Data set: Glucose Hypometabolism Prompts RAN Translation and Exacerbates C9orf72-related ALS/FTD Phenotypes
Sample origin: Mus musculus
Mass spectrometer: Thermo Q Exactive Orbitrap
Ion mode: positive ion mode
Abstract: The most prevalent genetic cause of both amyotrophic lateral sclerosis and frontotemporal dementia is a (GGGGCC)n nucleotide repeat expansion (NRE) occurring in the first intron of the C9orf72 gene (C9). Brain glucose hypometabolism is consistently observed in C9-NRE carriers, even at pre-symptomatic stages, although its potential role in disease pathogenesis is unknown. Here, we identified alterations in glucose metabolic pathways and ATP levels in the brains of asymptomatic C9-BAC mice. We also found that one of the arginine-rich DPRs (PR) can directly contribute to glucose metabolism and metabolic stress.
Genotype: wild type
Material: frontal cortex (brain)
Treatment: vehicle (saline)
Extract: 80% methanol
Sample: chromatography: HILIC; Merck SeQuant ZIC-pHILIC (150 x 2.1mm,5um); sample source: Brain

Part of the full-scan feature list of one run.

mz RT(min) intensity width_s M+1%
322.075 17.14 5.3e5 12 13
366.039 17.14 4.4e4 13 -
102.127 17.21 7.6e4 362 -
185.049 17.23 2.8e4 84 -
307.017 17.23 2.7e4 50 -
161.117 17.25 4.3e4 350 -
339.969 17.25 3.8e4 93 -
163.139 17.25 3.6e4 41 -
418.891 17.25 3.3e4 79 -
96.044 17.30 8.8e4 362 -
161.070 17.32 3.1e4 325 -
270.147 17.34 2.7e4 56 -
146.018 17.37 3.0e4 97 -
293.987 17.41 6.4e4 144 -
185.114 17.43 7.2e4 109 -
351.936 17.43 5.5e4 109 -
210.956 17.43 2.5e4 80 -
245.070 17.48 4.9e4 69 -
216.011 17.48 4.7e4 61 -
346.981 17.48 4.2e4 58 -
165.136 17.48 3.4e4 282 -
454.867 17.48 2.6e4 109 -
186.033 17.50 4.1e5 77 6
227.060 17.50 3.1e5 139 -
100.075 17.50 1.9e5 371 -
203.060 17.50 1.4e5 92 -
240.010 17.50 1.0e5 120 -
162.034 17.50 9.1e4 68 -
198.000 17.50 9.1e4 144 -
275.977 17.50 8.4e4 134 -
222.000 17.50 8.2e4 143 -
264.010 17.50 7.2e4 127 -
298.943 17.50 7.0e4 88 -
452.879 17.50 6.3e4 79 -
374.902 17.50 5.3e4 77 -
169.097 17.50 4.8e4 150 -
536.860 17.50 2.6e4 65 -
204.044 17.52 1.1e5 79 -
128.081 17.52 6.6e4 134 -
405.198 17.52 6.2e4 92 26
258.021 17.52 5.2e4 92 -
257.098 17.52 2.6e4 30 -
176.961 29.70 3.0e4 17 -
